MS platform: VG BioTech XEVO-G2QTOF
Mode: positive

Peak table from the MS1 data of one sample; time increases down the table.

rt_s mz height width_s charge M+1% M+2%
175 706.153 4.4e2 1 - - -
175 339.049 3.7e2 2 - - -
176 721.162 4.9e2 1 - - -
176 169.980 3.6e2 1 - - -
176 629.178 4.8e2 1 - - -
176 660.173 3.4e2 2 - - -
176 466.103 5.0e2 2 - - -
176 113.961 3.6e2 1 - - -
177 706.182 4.6e2 1 - - -
177 305.064 3.8e2 2 - - -
177 466.109 6.6e2 2 - - -
177 705.184 5.8e2 2 - - -
177 169.972 4.7e2 1 - - -
177 305.069 4.0e2 1 - - -
177 516.125 3.4e2 2 - - -
177 774.205 6.2e2 1 - - -
177 658.159 5.1e2 2 - - -
177 466.102 4.0e2 1 - - -
178 265.153 3.5e2 1 - - -
178 186.955 7.4e2 5 - - -
178 708.175 3.7e2 1 - - -
178 721.163 3.1e2 1 - - -
178 179.034 4.5e2 2 - - -
178 355.107 6.1e2 2 - - -
178 707.196 4.3e2 1 - - -
179 705.166 7.6e2 3 - - -
179 515.116 4.6e2 1 - - -
179 692.162 3.5e2 1 - - -
179 595.161 6.7e2 1 - - -
179 353.093 4.8e2 1 - - -
179 709.182 6.1e2 1 - - -
179 595.174 5.2e2 1 - - -
179 171.993 4.5e2 4 - - -
180 613.177 5.6e2 3 - - -
180 199.988 3.4e2 2 - - -
180 157.999 3.6e2 1 - - -
180 141.960 3.6e2 2 - - -
180 242.981 3.3e2 1 - - -
181 186.959 6.3e2 1 - - -
181 709.195 5.8e2 2 1 53 -
181 158.002 5.6e2 0 - - -
181 347.121 3.3e2 1 - - -
181 202.951 4.6e2 3 - - -
181 159.960 3.0e2 1 - - -
181 707.176 6.6e2 1 - - -
181 113.964 3.7e2 4 - - -
181 149.077 3.6e2 0 - - -
182 365.136 5.5e2 3 - - -
182 515.120 4.3e2 1 - - -
182 130.159 8.6e2 2 1 10 -
182 171.992 4.8e2 2 - - -
182 347.127 6.4e2 3 - - -
182 182.985 4.4e2 3 - - -
182 627.165 3.4e2 1 1 53 -
182 202.945 3.2e2 1 - - -
182 149.073 5.7e2 3 - - -
183 498.008 5.0e2 1 - - -
183 261.127 4.1e2 2 - - -
183 658.141 3.2e2 1 - - -
183 454.023 6.9e2 1 - - -
183 498.015 6.0e2 1 1 32 -
183 408.012 4.7e2 1 - - -
183 374.078 4.4e2 1 2 23 -
183 449.040 4.4e2 1 - - -
183 191.051 3.6e2 1 - - -
183 145.065 5.2e2 2 - - -
183 731.162 3.9e2 0 - - -
183 395.055 3.2e2 1 - - -
183 728.681 4.8e2 1 2 46 -
183 543.636 4.7e2 2 - - -
184 543.148 3.5e2 1 - - -
184 731.181 3.9e2 1 - - -
184 394.052 5.3e2 1 - - -
184 1267.285 3.5e2 1 - - -
184 139.039 4.5e2 2 - - -
184 728.667 3.6e2 2 - - -
184 708.198 4.3e2 1 - - -
184 764.111 6.5e2 3 - - -
184 708.177 4.6e2 1 - - -
184 1114.168 4.0e2 1 - - -
184 939.660 3.9e2 2 2 95 -
184 338.098 3.8e2 2 - - -
184 377.089 3.4e2 1 - - -
184 175.149 3.1e2 2 - - -
184 912.188 4.3e2 2 - - -
184 1445.344 3.0e2 1 - - -
185 1114.206 4.4e2 1 - - -
185 335.075 3.9e2 1 - - -
185 914.703 3.1e2 1 - - -
185 270.006 8.0e2 3 - - -
185 735.653 4.9e2 1 - - -
185 111.043 4.2e2 3 - - -
185 499.123 4.0e2 1 - - -
185 1090.743 3.9e2 1 - - -
185 191.053 3.3e2 3 - - -
185 395.059 6.7e2 1 - - -
185 728.173 6.1e2 3 - - -
185 401.160 5.9e2 2 - - -
185 761.104 4.0e2 1 - - -
185 1413.349 3.6e2 1 1 44 85
185 1089.254 4.4e2 1 - - -
185 912.695 3.9e2 2 - - -
185 288.017 3.7e2 3 - - -
185 323.061 3.3e2 1 - - -
185 561.606 4.5e2 2 - - -
185 394.067 7.0e2 1 - - -
185 135.043 6.5e2 4 - - -
185 141.958 4.7e2 4 - - -
185 940.162 4.0e2 1 - - -
185 735.641 3.8e2 2 - - -
185 735.148 6.9e2 1 2 57 -
185 381.055 3.1e2 0 - - -
186 737.166 7.1e2 1 2 54 -
186 709.197 6.3e2 1 - - -
186 551.123 8.4e2 5 - - -
186 912.203 6.5e2 1 - - -
186 338.092 4.7e2 2 - - -
186 543.635 4.6e2 3 - - -
186 1090.238 3.7e2 3 1 45 35
186 499.116 3.3e2 1 - - -
186 761.095 4.4e2 4 - - -
186 358.105 3.6e2 1 - - -
186 1063.282 3.1e2 2 - - -
186 731.172 3.2e2 3 - - -
186 1115.169 4.6e2 1 - - -
186 728.663 4.5e2 1 - - -
186 551.623 4.3e2 4 - - -
186 335.076 3.4e2 1 - - -
186 395.056 5.4e2 1 - - -
186 323.055 4.2e2 1 - - -
186 157.049 5.0e2 3 - - -
186 325.087 4.3e2 1 - - -
186 731.189 3.1e2 1 - - -
186 182.054 3.1e2 1 - - -
187 139.038 4.7e2 1 - - -
187 449.045 3.5e2 1 - - -
187 182.985 3.4e2 5 - - -
187 762.612 3.4e2 0 - - -
187 764.121 4.6e2 2 - - -
187 914.195 3.9e2 3 - - -
187 246.040 3.3e2 3 - - -
187 728.674 3.2e2 1 - - -
187 377.087 4.6e2 1 - - -
187 129.055 5.8e2 4 - - -
187 171.101 4.0e2 3 - - -
187 1114.201 3.9e2 2 - - -
187 1117.241 3.5e2 1 - - -
187 288.019 3.2e2 3 - - -
187 599.087 4.2e2 1 - - -
187 707.179 7.5e2 2 - - -
187 111.044 4.6e2 3 - - -
187 728.158 4.6e2 2 - - -
187 760.103 4.0e2 0 - - -
187 600.079 3.6e2 3 - - -
187 338.096 3.2e2 1 - - -
187 552.123 3.2e2 1 - - -
187 307.076 3.1e2 1 - - -
187 147.046 4.7e2 1 - - -
187 454.012 4.1e2 1 - - -
187 1118.210 3.8e2 2 - - -
187 449.038 3.8e2 2 - - -
187 543.644 3.6e2 2 - - -
187 129.052 3.5e2 2 - - -
187 374.069 3.3e2 0 - - -
187 153.092 3.0e2 2 - - -
187 394.062 6.6e2 2 - - -
187 171.106 4.2e2 2 - - -
187 238.054 3.2e2 2 - - -
189 365.060 4.9e2 2 - - -
189 454.022 6.7e2 4 - - -
189 134.035 3.2e2 1 - - -
189 597.183 3.1e2 1 - - -
189 611.161 5.9e2 4 - - -
189 658.152 3.9e2 4 - - -
190 128.952 4.2e2 1 - - -
190 270.000 3.3e2 2 - - -
190 472.239 3.1e2 1 - - -
190 559.116 6.4e2 1 - - -
190 498.016 3.6e2 2 - - -
190 400.159 3.4e2 2 - - -
190 148.060 3.4e2 1 - - -
190 472.247 3.6e2 1 - - -
190 217.155 6.8e2 3 - - -
190 365.068 3.3e2 1 - - -
190 709.196 4.0e2 1 - - -
190 559.102 4.9e2 1 - - -
190 270.005 4.3e2 3 - - -
191 369.083 3.1e2 4 - - -
191 169.979 3.5e2 1 - - -
191 498.009 3.4e2 2 - - -
191 219.100 6.6e2 3 - - -
191 202.949 3.3e2 1 - - -
191 709.207 3.1e2 1 - - -
191 154.991 3.5e2 2 - - -
192 181.053 3.9e2 1 - - -
192 182.986 5.4e2 3 - - -
193 186.956 5.2e2 3 - - -
193 171.992 4.4e2 1 - - -
193 111.019 4.3e2 3 - - -
193 127.075 3.5e2 3 - - -
193 472.242 4.1e2 1 - - -
194 202.952 4.2e2 2 - - -
195 354.088 5.0e2 1 - - -
195 111.021 4.9e2 3 - - -
195 200.127 3.5e2 1 - - -
195 393.061 4.6e2 1 - - -
195 169.977 4.9e2 1 - - -
195 441.119 4.4e2 1 - - -
195 354.095 4.9e2 2 - - -
196 127.075 4.0e2 7 - - -
196 130.966 8.5e2 10 - - -
196 441.115 6.1e2 2 - - -
197 353.087 6.8e2 1 - - -
197 353.084 7.8e2 1 - - -
197 141.961 3.6e2 1 - - -
197 478.151 3.8e2 1 - - -
197 295.110 3.2e2 1 - - -
198 356.106 4.1e2 1 - - -
198 202.952 3.7e2 1 - - -
198 393.054 3.4e2 2 - - -
198 405.170 6.6e2 3 - - -
198 169.978 4.7e2 1 - - -
198 128.950 6.4e2 5 - - -
198 171.993 4.2e2 4 - - -
198 202.951 4.0e2 4 - - -
198 165.054 7.4e2 3 - - -
198 354.090 3.7e2 2 - - -
198 147.044 8.2e2 3 1 17 -
199 595.165 4.2e2 1 1 42 -
199 356.107 3.7e2 2 - - -
199 478.153 4.2e2 2 - - -
199 424.180 3.9e2 3 - - -
199 169.977 6.1e2 2 - - -
199 186.956 5.8e2 9 - - -
199 746.173 3.6e2 1 - - -
200 595.175 4.0e2 1 - - -
200 158.002 5.3e2 2 - - -
200 207.066 5.0e2 2 1 18 -
200 393.055 3.0e2 1 - - -
200 182.985 3.7e2 3 - - -
200 197.083 3.5e2 1 - - -
200 478.149 4.0e2 1 - - -
201 141.959 4.2e2 3 - - -
201 746.186 3.7e2 1 - - -
201 113.963 3.9e2 3 - - -
201 111.021 3.9e2 2 - - -
202 707.188 3.5e2 3 - - -
202 181.052 5.9e2 0 - - -
202 202.945 3.1e2 1 - - -
202 111.019 5.1e2 2 - - -
202 171.994 3.9e2 3 - - -
202 763.100 3.9e2 1 - - -
203 1116.231 3.0e2 1 - - -
203 408.015 7.8e2 2 - - -
203 1116.184 4.4e2 1 - - -
203 147.065 3.6e2 1 - - -
203 450.042 6.0e2 2 - - -
203 372.130 5.8e2 1 - - -
203 165.044 8.3e2 3 - - -
203 515.117 6.2e2 0 1 31 -
203 560.111 6.2e2 2 - - -
203 400.161 5.7e2 2 - - -
203 409.023 3.7e2 2 - - -
203 195.032 3.1e2 1 - - -
204 399.146 5.8e2 3 - - -
204 209.153 5.5e2 2 - - -
204 1116.186 4.7e2 1 1 84 46
204 371.118 5.2e2 2 - - -
204 558.103 4.5e2 1 - - -
204 709.196 4.3e2 1 - - -
204 270.007 4.2e2 2 - - -
204 551.122 3.9e2 2 2 45 -
204 601.092 3.5e2 2 - - -
204 129.054 8.1e2 3 - - -
204 1113.192 3.7e2 2 - - -
204 559.606 6.0e2 2 1 33 -
204 515.125 5.8e2 1 - - -
204 437.156 3.7e2 1 - - -
204 375.069 5.3e2 1 - - -
204 111.044 7.3e2 3 - - -
204 148.060 3.1e2 2 - - -
204 203.056 3.1e2 1 - - -
204 763.099 3.0e2 2 - - -
204 145.029 6.8e2 3 1 9 -
204 369.081 4.1e2 1 - - -
204 357.108 3.1e2 2 - - -
204 377.084 3.1e2 2 - - -
205 707.180 7.6e2 2 - - -
205 408.010 6.9e2 2 - - -
205 601.080 4.9e2 1 - - -
205 1117.225 3.9e2 2 - - -
205 599.071 3.4e2 2 - - -
205 1115.210 5.2e2 1 - - -
205 147.064 3.6e2 2 - - -
205 288.015 5.8e2 1 - - -
205 371.115 5.4e2 2 - - -
205 151.038 3.5e2 1 - - -
205 195.027 3.2e2 2 - - -
205 1115.172 3.3e2 1 - - -
205 470.153 3.6e2 2 - - -
205 707.188 5.7e2 1 - - -
205 307.087 3.5e2 1 - - -
205 730.168 3.3e2 1 - - -
205 288.019 7.0e2 1 - - -
205 270.004 4.0e2 1 - - -
205 151.042 3.3e2 0 - - -
206 730.186 6.9e2 3 1 46 35
206 323.127 3.8e2 2 - - -
206 177.017 3.6e2 1 - - -
206 375.072 3.6e2 0 - - -
206 643.164 4.2e2 2 - - -
206 515.116 3.1e2 2 - - -
206 182.988 3.0e2 1 - - -
207 450.040 3.7e2 1 - - -
207 225.153 3.7e2 1 - - -
207 177.051 4.2e2 1 - - -
207 175.074 3.7e2 2 - - -
207 177.055 7.0e2 3 - - -
207 643.174 4.1e2 2 - - -
207 241.163 7.9e2 2 - - -
208 123.080 3.8e2 1 - - -
208 341.136 6.8e2 1 - - -
208 169.977 4.7e2 1 - - -
208 154.991 4.2e2 1 - - -
208 175.077 3.2e2 1 - - -
208 209.150 3.2e2 1 - - -
208 387.206 6.3e2 1 - - -
208 186.956 6.1e2 5 - - -
208 189.122 5.3e2 1 - - -
208 440.115 3.8e2 1 - - -
208 354.097 3.5e2 1 - - -
208 432.270 3.5e2 1 - - -
208 141.958 3.9e2 7 - - -
208 163.112 5.7e2 1 - - -
208 432.258 4.6e2 1 - - -
208 171.993 4.4e2 1 - - -
208 128.953 3.9e2 1 - - -
208 179.142 3.2e2 2 - - -
209 182.986 4.3e2 1 - - -
209 391.044 4.0e2 1 - - -
209 149.095 8.1e2 2 - - -
209 135.116 6.1e2 2 - - -
209 387.198 5.9e2 2 - - -
209 169.976 5.2e2 1 - - -
209 611.160 3.7e2 1 - - -
209 171.996 3.8e2 1 - - -
209 209.150 3.4e2 1 - - -
209 171.990 3.2e2 1 - - -
210 432.261 4.5e2 1 - - -
210 163.112 4.5e2 1 - - -
210 595.163 5.1e2 2 - - -
210 157.998 4.0e2 1 - - -
211 165.055 3.4e2 1 - - -
211 169.978 4.2e2 2 - - -
211 208.145 4.2e2 1 - - -
211 377.063 8.2e2 2 1 20 -
211 179.034 5.3e2 5 - - -
211 433.110 3.7e2 3 - - -
211 340.112 5.1e2 3 - - -
211 609.166 6.5e2 3 - - -
212 164.040 3.5e2 2 - - -
212 215.073 4.1e2 3 - - -
212 112.017 3.4e2 1 - - -
212 158.004 4.4e2 1 - - -
212 141.958 3.3e2 2 - - -
212 354.088 3.1e2 1 - - -
212 186.954 4.5e2 1 - - -
212 707.193 3.8e2 1 - - -
213 433.105 3.3e2 1 - - -
213 237.190 5.6e2 1 - - -
213 293.104 3.6e2 1 - - -
213 627.175 8.0e2 3 1 30 -
213 186.957 5.6e2 4 - - -
213 707.182 3.7e2 1 - - -
213 164.043 4.8e2 2 - - -
214 627.167 4.8e2 1 - - -
214 337.090 4.4e2 2 - - -
214 183.103 3.1e2 1 - - -
214 158.003 5.3e2 4 - - -
214 609.171 3.4e2 0 1 28 -
214 182.987 4.2e2 1 - - -
215 186.955 5.7e2 1 - - -
215 432.147 3.0e2 2 - - -
216 319.118 3.1e2 1 - - -
216 202.950 3.5e2 3 - - -
217 171.993 4.5e2 10 - - -
217 141.962 3.3e2 1 - - -
217 182.984 3.4e2 3 - - -
217 113.964 3.4e2 2 - - -
217 202.953 3.1e2 2 - - -
218 128.950 6.9e2 12 - - -
218 113.966 3.4e2 1 - - -
218 169.977 5.8e2 7 - - -
218 141.958 3.5e2 5 - - -
219 202.949 4.2e2 2 - - -
220 935.236 3.2e2 2 - - -
220 154.990 3.7e2 3 - - -
221 235.177 5.0e2 1 - - -
221 465.102 5.7e2 1 - - -
221 370.117 3.2e2 1 - - -
